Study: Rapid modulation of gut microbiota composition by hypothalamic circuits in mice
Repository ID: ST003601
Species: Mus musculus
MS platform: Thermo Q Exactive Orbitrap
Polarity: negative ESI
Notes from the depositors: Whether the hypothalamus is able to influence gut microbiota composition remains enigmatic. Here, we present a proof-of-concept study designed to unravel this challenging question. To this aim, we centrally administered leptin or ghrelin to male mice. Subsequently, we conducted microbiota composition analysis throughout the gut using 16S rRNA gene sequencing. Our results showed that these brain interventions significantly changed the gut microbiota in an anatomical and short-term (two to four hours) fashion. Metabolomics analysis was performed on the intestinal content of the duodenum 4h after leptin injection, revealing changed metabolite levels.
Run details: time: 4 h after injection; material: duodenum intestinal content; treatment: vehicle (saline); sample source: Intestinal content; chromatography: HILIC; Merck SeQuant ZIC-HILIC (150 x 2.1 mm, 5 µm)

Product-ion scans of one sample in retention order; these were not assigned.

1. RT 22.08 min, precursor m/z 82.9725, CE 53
peak_mz <- c(57.7100, 68.9749)
rel_int <- c(100, 97)

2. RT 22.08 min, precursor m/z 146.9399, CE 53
peak_mz <- c(61.9884)
rel_int <- c(100)

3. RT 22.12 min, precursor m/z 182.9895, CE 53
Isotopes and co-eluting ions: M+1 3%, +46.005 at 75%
peak_mz <- c(68.9959, 112.9872)
rel_int <- c(100, 25)

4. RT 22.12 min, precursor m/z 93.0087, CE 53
peak_mz <- c(51.6060, 58.8761, 59.8697, 64.9995, 65.9649)
rel_int <- c(91, 95, 94, 91, 100)

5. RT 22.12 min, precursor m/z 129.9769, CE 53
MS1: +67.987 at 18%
peak_mz <- c(52.2106, 52.2831, 55.6365, 57.3016, 61.9883, 76.5667)
rel_int <- c(3, 3, 3, 3, 100, 3)

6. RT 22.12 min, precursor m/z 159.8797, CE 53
peak_mz <- c(55.0855, 56.0005, 61.9884, 64.0862, 141.8690, 159.8801)
rel_int <- c(13, 15, 100, 13, 79, 63)

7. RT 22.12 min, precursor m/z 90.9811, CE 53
peak_mz <- c(50.1990, 73.5152, 78.7372, 80.3556, 82.2083)
rel_int <- c(88, 100, 92, 88, 100)

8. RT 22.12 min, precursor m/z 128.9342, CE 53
peak_mz <- c(56.0820, 84.9437, 91.9904, 103.8667, 111.1161)
rel_int <- c(15, 100, 39, 19, 18)

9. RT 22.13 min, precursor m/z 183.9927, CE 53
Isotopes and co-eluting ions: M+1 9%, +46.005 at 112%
peak_mz <- c(57.9757, 68.9959, 69.9993, 113.9903)
rel_int <- c(31, 100, 46, 20)

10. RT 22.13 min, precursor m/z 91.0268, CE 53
peak_mz <- c(56.3265, 57.9701, 59.9859, 66.7337, 67.3281)
rel_int <- c(100, 97, 100, 99, 99)

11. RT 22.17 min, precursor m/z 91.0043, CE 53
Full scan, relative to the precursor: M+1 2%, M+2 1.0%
peak_mz <- c(54.3312, 54.4616, 58.1491)
rel_int <- c(96, 90, 100)

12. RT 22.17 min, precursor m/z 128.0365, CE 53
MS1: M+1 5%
peak_mz <- c(58.1535, 63.6166, 75.8279, 88.7145, 91.9920, 99.6861, 105.1896, 107.8454, 128.0368)
rel_int <- c(7, 7, 8, 7, 14, 9, 10, 9, 100)

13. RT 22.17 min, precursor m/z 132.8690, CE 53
peak_mz <- c(68.9168, 68.9959, 85.0556, 91.9891, 115.0057, 132.8691)
rel_int <- c(15, 53, 15, 17, 20, 100)

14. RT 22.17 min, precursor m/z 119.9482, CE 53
peak_mz <- c(57.0575, 61.9884, 91.9891, 91.9940)
rel_int <- c(4, 100, 6, 5)

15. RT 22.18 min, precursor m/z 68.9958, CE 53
peak_mz <- c(57.4878)
rel_int <- c(100)

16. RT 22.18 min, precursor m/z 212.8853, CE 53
peak_mz <- c(61.0247, 61.9883, 61.9911, 65.0521, 70.8850, 85.9691, 91.9915, 120.9006)
rel_int <- c(13, 74, 13, 14, 14, 16, 16, 100)

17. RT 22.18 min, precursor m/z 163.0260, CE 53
peak_mz <- c(61.9884, 64.4802, 69.1047, 92.5420, 111.6492, 116.8764)
rel_int <- c(100, 24, 21, 24, 21, 25)

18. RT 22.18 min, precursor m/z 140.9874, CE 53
peak_mz <- c(61.4887, 69.7256, 82.0006, 86.3752, 91.9907, 135.3833)
rel_int <- c(70, 70, 62, 82, 100, 89)

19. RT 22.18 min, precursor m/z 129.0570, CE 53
peak_mz <- c(52.8982, 56.9774, 63.0561, 73.9202, 77.9590, 84.9438)
rel_int <- c(22, 23, 28, 26, 30, 100)

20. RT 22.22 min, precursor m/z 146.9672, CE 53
peak_mz <- c(61.9883)
rel_int <- c(100)

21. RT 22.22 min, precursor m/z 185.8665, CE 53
peak_mz <- c(57.9755, 59.0667, 61.9883, 139.8744, 157.8847)
rel_int <- c(19, 9, 100, 59, 30)

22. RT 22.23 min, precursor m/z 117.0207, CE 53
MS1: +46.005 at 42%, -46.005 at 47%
peak_mz <- c(73.0296, 79.8809, 91.9914, 105.9027, 117.0207)
rel_int <- c(100, 19, 19, 18, 36)

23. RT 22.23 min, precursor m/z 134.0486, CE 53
peak_mz <- c(74.9066, 107.0377, 120.8864, 121.8542, 134.0486)
rel_int <- c(19, 44, 22, 20, 100)

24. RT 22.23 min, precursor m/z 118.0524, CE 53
peak_mz <- c(72.0094, 72.0608, 74.0251, 95.9017, 97.9992)
rel_int <- c(48, 43, 100, 40, 41)

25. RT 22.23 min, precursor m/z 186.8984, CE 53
peak_mz <- c(61.9885, 91.9916, 112.8801, 122.8957, 186.8985)
rel_int <- c(100, 10, 9, 44, 9)

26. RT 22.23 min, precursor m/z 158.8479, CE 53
peak_mz <- c(54.8162, 58.6707, 59.5087, 67.2383, 83.7288, 91.9897, 123.1756, 158.8485)
rel_int <- c(64, 65, 67, 67, 76, 100, 66, 87)

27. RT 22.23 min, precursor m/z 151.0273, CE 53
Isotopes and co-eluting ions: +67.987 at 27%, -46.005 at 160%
peak_mz <- c(51.5330, 55.3239, 62.1785, 84.5058, 88.1670, 88.3902, 91.9909, 151.0281)
rel_int <- c(42, 43, 62, 53, 55, 51, 72, 100)

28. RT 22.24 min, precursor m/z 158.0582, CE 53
peak_mz <- c(57.9757, 61.9883, 112.0530, 123.9341)
rel_int <- c(23, 100, 17, 16)

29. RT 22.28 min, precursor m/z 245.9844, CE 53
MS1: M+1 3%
peak_mz <- c(61.9884, 76.5591, 80.6927, 81.8170, 91.9909, 123.6813, 145.6366, 163.2885)
rel_int <- c(100, 2, 2, 2, 2, 3, 2, 2)

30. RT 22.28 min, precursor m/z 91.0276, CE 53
peak_mz <- c(50.3526, 51.5726, 53.3745, 62.5233, 65.4974, 73.6862, 85.8633)
rel_int <- c(71, 79, 78, 80, 100, 86, 79)
